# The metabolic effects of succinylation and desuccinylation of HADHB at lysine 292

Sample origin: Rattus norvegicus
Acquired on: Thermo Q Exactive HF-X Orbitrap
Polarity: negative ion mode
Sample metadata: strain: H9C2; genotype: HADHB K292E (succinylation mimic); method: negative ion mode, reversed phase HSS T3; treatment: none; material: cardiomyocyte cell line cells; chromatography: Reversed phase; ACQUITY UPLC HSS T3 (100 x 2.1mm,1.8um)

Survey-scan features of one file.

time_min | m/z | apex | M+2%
0.04 | 83.0239 | 6.1e6 | -
0.23 | 78.9582 | 7.5e6 | -
0.50 | 83.0237 | 6.3e6 | -
0.53 | 98.0237 | 8.7e6 | -
0.54 | 87.0077 | 1.1e7 | -
0.58 | 201.0243 | 6.2e6 | 11
0.65 | 141.0155 | 1.0e9 | 1
0.65 | 305.0223 | 2.7e8 | 2
0.65 | 387.0270 | 2.2e8 | 3
0.65 | 223.0186 | 2.1e8 | 2
0.65 | 469.0265 | 1.6e8 | 3
0.65 | 551.0286 | 1.2e8 | 5
0.65 | 633.0358 | 9.9e7 | 5
0.65 | 715.0355 | 7.9e7 | 5
0.65 | 797.0436 | 4.5e7 | -
0.65 | 879.0391 | 2.8e7 | -
0.65 | 485.0000 | 1.1e7 | -
0.65 | 567.0025 | 1.1e7 | -
0.65 | 731.0109 | 9.7e6 | -
0.65 | 649.0106 | 9.2e6 | -
0.65 | 320.9958 | 8.1e6 | -
0.65 | 127.0003 | 6.1e6 | -
0.66 | 353.0044 | 1.2e7 | -
0.68 | 402.9939 | 7.5e7 | -
0.68 | 282.9585 | 5.5e7 | -
0.68 | 112.9362 | 2.3e7 | -
0.69 | 96.9686 | 2.6e9 | -
0.69 | 78.9580 | 4.4e8 | -
0.69 | 178.9719 | 2.3e8 | -
0.69 | 216.9271 | 2.2e8 | -
0.69 | 260.9762 | 5.5e7 | -
0.69 | 132.0294 | 2.8e7 | -
0.69 | 156.9899 | 2.0e7 | -
0.70 | 154.9273 | 1.6e8 | -
0.70 | 156.9245 | 5.1e7 | -
0.70 | 236.9308 | 4.0e7 | -
0.70 | 274.8858 | 3.2e7 | -
0.70 | 238.9283 | 1.3e7 | -
0.70 | 276.8824 | 1.1e7 | -
0.71 | 212.8855 | 3.5e7 | -
0.71 | 214.8834 | 2.4e7 | -
0.71 | 352.7796 | 2.3e7 | -
0.71 | 292.8278 | 1.9e7 | -
0.71 | 350.7834 | 1.7e7 | -
0.71 | 354.7765 | 1.2e7 | -
0.71 | 450.7587 | 6.3e6 | -
0.71 | 530.7013 | 6.2e6 | -
0.71 | 136.9165 | 6.1e6 | -
0.73 | 270.8450 | 4.1e7 | -
0.73 | 272.8417 | 3.6e7 | -
0.73 | 388.7574 | 2.1e7 | -
0.73 | 468.6961 | 1.6e7 | -
0.73 | 274.8386 | 1.2e7 | -
0.73 | 484.6669 | 6.4e6 | -
0.74 | 92.9269 | 1.2e9 | -
0.74 | 94.9238 | 7.7e8 | -
0.74 | 268.8014 | 1.4e8 | -
0.74 | 150.8854 | 1.4e8 | -
0.74 | 152.8828 | 1.4e8 | -
0.74 | 96.9209 | 1.2e8 | -
0.74 | 270.7972 | 9.8e7 | -
0.74 | 266.8042 | 9.6e7 | -
0.74 | 210.8412 | 8.3e7 | -
0.74 | 326.7586 | 5.4e7 | -
0.74 | 154.8797 | 4.4e7 | -
0.74 | 328.7556 | 4.4e7 | -
0.74 | 272.7938 | 3.1e7 | -
0.74 | 284.7747 | 2.7e7 | -
0.74 | 560.5926 | 2.0e7 | -
0.74 | 286.7720 | 2.0e7 | -
0.74 | 330.7516 | 1.9e7 | -
0.74 | 110.8976 | 1.9e7 | -
0.74 | 446.6704 | 1.3e7 | -
0.74 | 342.7328 | 1.3e7 | -
0.74 | 388.7129 | 1.1e7 | -
0.74 | 344.7306 | 1.1e7 | -
0.74 | 576.5632 | 8.1e6 | -
0.74 | 224.8189 | 8.0e6 | -
0.74 | 460.6462 | 7.9e6 | -
0.74 | 792.4253 | 7.2e6 | -
0.74 | 340.7362 | 7.0e6 | -
0.74 | 574.5603 | 6.7e6 | -
0.74 | 584.6343 | 6.7e6 | -
0.74 | 400.6914 | 6.5e6 | -
0.74 | 485.6655 | 6.4e6 | -
0.74 | 544.6254 | 6.0e6 | -
0.74 | 168.8568 | 5.9e6 | -
0.75 | 208.8441 | 6.4e7 | -
0.75 | 212.8388 | 4.4e7 | -
0.75 | 295.0485 | 2.8e7 | 35
0.75 | 108.9009 | 2.7e7 | -
0.75 | 324.7609 | 2.7e7 | -
0.75 | 384.7162 | 2.1e7 | -
0.75 | 444.6742 | 1.9e7 | -
0.75 | 386.7139 | 1.8e7 | -
0.75 | 562.5861 | 1.7e7 | -
0.75 | 282.7767 | 1.6e7 | -
0.75 | 502.6326 | 1.6e7 | -
0.75 | 442.6741 | 1.5e7 | -
0.75 | 558.5952 | 1.3e7 | -
0.75 | 226.8152 | 1.3e7 | -
0.75 | 504.6282 | 1.2e7 | -
0.75 | 500.6358 | 1.2e7 | -
0.75 | 332.7983 | 1.2e7 | -
0.75 | 578.5614 | 1.0e7 | -
0.75 | 382.7188 | 9.3e6 | -
0.75 | 214.8361 | 8.9e6 | -
0.75 | 564.5821 | 8.2e6 | -
0.75 | 440.6793 | 7.8e6 | -
0.75 | 228.8122 | 7.2e6 | -
0.75 | 486.6638 | 7.0e6 | -
0.75 | 586.6206 | 7.0e6 | -
0.75 | 402.6899 | 6.7e6 | -
0.75 | 506.6721 | 6.6e6 | -
0.75 | 288.7687 | 6.4e6 | -
0.76 | 215.0323 | 6.5e7 | -
0.76 | 146.0448 | 5.7e7 | -
0.76 | 330.8000 | 2.5e7 | -
0.76 | 328.8034 | 2.0e7 | -
0.76 | 390.7568 | 1.6e7 | -
0.76 | 386.7608 | 1.4e7 | -
0.76 | 204.0035 | 1.2e7 | -
0.76 | 504.6769 | 6.3e6 | -
0.77 | 418.1098 | 1.8e7 | -
0.77 | 139.9834 | 8.1e6 | -
0.77 | 420.1080 | 6.8e6 | -
0.79 | 195.0442 | 3.2e7 | -
0.79 | 128.0340 | 2.9e7 | -
0.79 | 306.0758 | 2.5e7 | -
0.79 | 133.0129 | 1.1e7 | -
0.79 | 191.0185 | 1.0e7 | -
0.79 | 87.0078 | 8.7e6 | -
0.79 | 328.0586 | 8.1e6 | -
0.79 | 185.9930 | 5.9e6 | -
0.80 | 290.8475 | 2.7e7 | -
0.80 | 174.9298 | 1.3e7 | -
0.80 | 350.8047 | 1.2e7 | -
0.80 | 348.8062 | 9.9e6 | -
0.80 | 352.8040 | 7.7e6 | -
0.81 | 292.8440 | 3.0e7 | 56
0.81 | 232.8891 | 2.2e7 | -
0.81 | 178.9718 | 2.0e7 | -
0.81 | 256.9340 | 1.4e7 | -
0.81 | 116.0705 | 1.3e7 | -
0.81 | 176.9273 | 1.0e7 | -
0.81 | 130.0862 | 9.1e6 | -
0.81 | 374.8518 | 8.8e6 | -
0.81 | 372.8504 | 7.7e6 | -
0.81 | 236.8836 | 7.0e6 | -
0.81 | 316.8716 | 6.1e6 | -
0.82 | 116.9711 | 1.7e8 | 35
0.82 | 141.0155 | 1.0e8 | 1
0.82 | 234.8868 | 2.0e7 | -
0.82 | 146.9816 | 2.0e7 | -
0.82 | 314.8919 | 1.7e7 | -
0.82 | 316.8898 | 1.5e7 | -
0.82 | 198.9747 | 1.2e7 | -
0.82 | 236.9309 | 1.1e7 | -
0.82 | 258.9313 | 1.0e7 | -
0.82 | 223.0186 | 7.9e6 | -
0.82 | 338.9368 | 7.6e6 | -
0.82 | 258.9134 | 7.4e6 | -
0.82 | 280.9780 | 5.9e6 | -
0.84 | 89.0234 | 1.3e8 | -
0.84 | 148.9787 | 7.1e6 | -
0.86 | 410.7389 | 1.1e7 | -
0.86 | 94.9892 | 1.0e7 | -
0.89 | 412.7351 | 8.0e6 | -
0.94 | 280.9780 | 8.9e6 | -
0.94 | 338.9364 | 7.8e6 | -
0.95 | 141.0155 | 1.7e8 | -
0.95 | 223.0186 | 1.8e7 | -
0.95 | 139.9834 | 1.4e7 | -
0.95 | 119.0337 | 1.3e7 | -
0.95 | 116.0705 | 1.1e7 | -
0.95 | 114.0549 | 8.5e6 | -
0.95 | 179.0547 | 7.4e6 | -
0.95 | 176.0086 | 6.3e6 | -
0.96 | 237.0914 | 9.2e7 | 4
0.96 | 124.0061 | 6.8e7 | -
0.96 | 145.0608 | 5.5e7 | -
0.96 | 118.0500 | 2.2e7 | -
0.96 | 295.0485 | 2.0e7 | 35
0.96 | 88.0393 | 1.4e7 | -
0.96 | 181.9653 | 9.3e6 | -
0.96 | 140.0106 | 7.0e6 | -
0.96 | 130.0608 | 6.1e6 | -
0.97 | 146.0448 | 1.6e8 | -
0.97 | 215.0323 | 1.0e8 | 29
0.97 | 160.8413 | 5.4e7 | -
0.97 | 162.8382 | 5.0e7 | -
0.97 | 132.0292 | 2.2e7 | -
0.97 | 164.8350 | 1.6e7 | -
0.97 | 204.0036 | 1.1e7 | -
0.97 | 102.0547 | 9.0e6 | -
0.97 | 218.1030 | 6.0e6 | -
0.97 | 243.9656 | 5.9e6 | -
0.99 | 418.1100 | 1.6e7 | 35
0.99 | 195.0516 | 1.5e7 | -
0.99 | 330.7999 | 1.2e7 | -
